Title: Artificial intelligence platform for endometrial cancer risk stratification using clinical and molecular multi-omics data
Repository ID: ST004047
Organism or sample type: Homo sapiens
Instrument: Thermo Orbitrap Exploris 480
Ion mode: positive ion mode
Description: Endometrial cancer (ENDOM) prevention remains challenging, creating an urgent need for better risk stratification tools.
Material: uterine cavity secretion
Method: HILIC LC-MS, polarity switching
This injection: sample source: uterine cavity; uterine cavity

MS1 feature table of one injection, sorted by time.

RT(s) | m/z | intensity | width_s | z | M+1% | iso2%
112 | 495.220 | 5.2e5 | 7 | - | - | -
112 | 112.896 | 8.7e5 | 3 | - | - | -
112 | 718.986 | 7.1e5 | 15 | - | - | -
112 | 115.050 | 5.0e5 | 9 | - | - | -
112 | 873.594 | 4.9e5 | 9 | - | - | -
113 | 186.222 | 2.8e6 | 13 | - | - | -
113 | 490.459 | 1.3e6 | 13 | 1 | 30 | -
113 | 492.301 | 1.2e6 | 19 | - | - | -
113 | 256.300 | 8.6e5 | 4 | - | - | -
113 | 207.088 | 8.0e5 | 17 | - | - | -
113 | 154.086 | 4.8e5 | 13 | - | - | -
114 | 474.291 | 2.9e6 | 31 | 1 | 30 | -
114 | 772.622 | 1.5e6 | 13 | - | - | -
114 | 627.534 | 1.1e6 | 23 | - | - | -
114 | 624.506 | 9.1e5 | 17 | - | - | -
114 | 430.282 | 6.8e5 | 18 | - | - | -
114 | 548.335 | 6.5e5 | 18 | - | - | -
114 | 285.290 | 6.5e5 | 11 | - | - | -
114 | 648.380 | 5.5e5 | 20 | - | - | -
114 | 765.033 | 5.3e5 | 19 | - | - | -
114 | 726.540 | 4.8e5 | 7 | - | - | -
114 | 763.529 | 2.2e6 | 22 | 2 | 86 | -
114 | 208.118 | 7.2e5 | 13 | - | - | -
114 | 729.977 | 6.6e5 | 12 | - | - | -
114 | 449.363 | 4.7e5 | 7 | - | - | -
115 | 764.523 | 3.2e6 | 15 | 1 | 51 | -
115 | 768.551 | 2.1e6 | 16 | 1 | 54 | -
115 | 802.535 | 1.1e6 | 15 | - | - | -
115 | 515.030 | 1.0e6 | 16 | 3 | 84 | -
115 | 195.076 | 8.7e5 | 14 | - | - | -
115 | 363.141 | 7.2e5 | 26 | - | - | -
115 | 588.406 | 7.2e5 | 16 | - | - | -
115 | 90.055 | 4.7e5 | 27 | - | - | -
116 | 770.602 | 5.0e6 | 22 | 1 | 39 | -
116 | 623.503 | 1.9e6 | 11 | - | - | -
116 | 547.332 | 1.4e6 | 18 | - | - | -
116 | 569.314 | 9.5e5 | 21 | - | - | -
116 | 798.597 | 7.4e5 | 11 | - | - | -
116 | 789.614 | 2.1e6 | 13 | - | - | -
116 | 587.213 | 1.0e6 | 24 | - | - | -
116 | 577.482 | 1.0e6 | 36 | - | - | -
116 | 86.097 | 5.8e5 | 33 | - | - | -
116 | 262.075 | 5.6e5 | 19 | - | - | -
117 | 737.964 | 1.1e6 | 22 | - | - | -
117 | 128.082 | 9.8e5 | 10 | - | - | -
117 | 167.093 | 6.5e5 | 17 | - | - | -
118 | 342.212 | 3.3e6 | 31 | 1 | 20 | -
118 | 491.011 | 1.5e6 | 18 | 3 | 89 | -
118 | 279.232 | 1.2e6 | 10 | - | - | -
118 | 87.512 | 1.0e6 | 15 | - | - | -
118 | 575.466 | 9.9e5 | 14 | - | - | -
118 | 120.081 | 5.0e5 | 22 | - | - | -
118 | 822.539 | 5.6e6 | 14 | 1 | 47 | -
118 | 87.177 | 3.7e6 | 15 | - | - | -
118 | 824.554 | 2.9e6 | 15 | 1 | 48 | -
118 | 87.288 | 1.8e6 | 15 | - | - | -
118 | 87.401 | 1.8e6 | 16 | - | - | -
118 | 615.244 | 1.1e6 | 14 | - | - | -
118 | 561.234 | 8.4e5 | 9 | - | - | -
118 | 499.372 | 4.8e5 | 9 | - | - | -
119 | 565.362 | 2.8e6 | 19 | 1 | 29 | -
119 | 526.395 | 2.7e6 | 11 | 1 | 30 | -
119 | 519.320 | 6.9e5 | 28 | - | - | -
119 | 318.279 | 5.7e5 | 5 | - | - | -
119 | 372.243 | 5.7e5 | 3 | - | - | -
119 | 615.459 | 4.8e5 | 15 | - | - | -
120 | 506.356 | 1.5e6 | 17 | - | - | -
120 | 72.044 | 6.2e5 | 40 | - | - | -
120 | 242.284 | 5.3e5 | 11 | - | - | -
120 | 747.493 | 5.0e5 | 9 | - | - | -
120 | 740.522 | 2.0e6 | 15 | - | - | -
120 | 228.269 | 7.2e5 | 5 | - | - | -
120 | 180.175 | 7.1e5 | 11 | - | - | -
120 | 307.175 | 6.4e5 | 26 | - | - | -
120 | 531.350 | 4.7e5 | 10 | - | - | -
121 | 759.977 | 1.1e6 | 16 | - | - | -
121 | 454.829 | 6.2e5 | 18 | - | - | -
121 | 823.602 | 5.0e5 | 19 | - | - | -
122 | 226.180 | 4.5e6 | 10 | 1 | 18 | -
122 | 505.687 | 2.6e6 | 21 | 3 | 86 | -
122 | 599.503 | 1.4e6 | 14 | 1 | 43 | -
122 | 826.561 | 6.7e5 | 17 | - | - | -
122 | 244.191 | 6.6e5 | 11 | - | - | -
122 | 518.317 | 2.5e6 | 31 | - | - | -
122 | 332.331 | 1.4e6 | 13 | - | - | -
122 | 530.040 | 9.4e5 | 24 | - | - | -
122 | 124.087 | 8.7e5 | 17 | - | - | -
122 | 198.185 | 8.2e5 | 11 | - | - | -
122 | 266.173 | 5.6e5 | 15 | - | - | -
122 | 558.448 | 4.8e5 | 4 | - | - | -
123 | 641.411 | 6.4e5 | 17 | - | - | -
124 | 772.583 | 2.5e6 | 17 | - | - | -
124 | 181.097 | 8.0e5 | 13 | - | - | -
124 | 360.223 | 7.5e5 | 26 | - | - | -
124 | 84.510 | 1.4e6 | 5 | - | - | -
126 | 773.587 | 1.4e6 | 11 | 1 | 47 | -
126 | 629.314 | 1.2e6 | 15 | - | - | -
126 | 770.567 | 1.1e6 | 15 | 1 | 61 | -
126 | 751.990 | 4.9e5 | 17 | - | - | -
126 | 692.406 | 4.8e5 | 15 | - | - | -
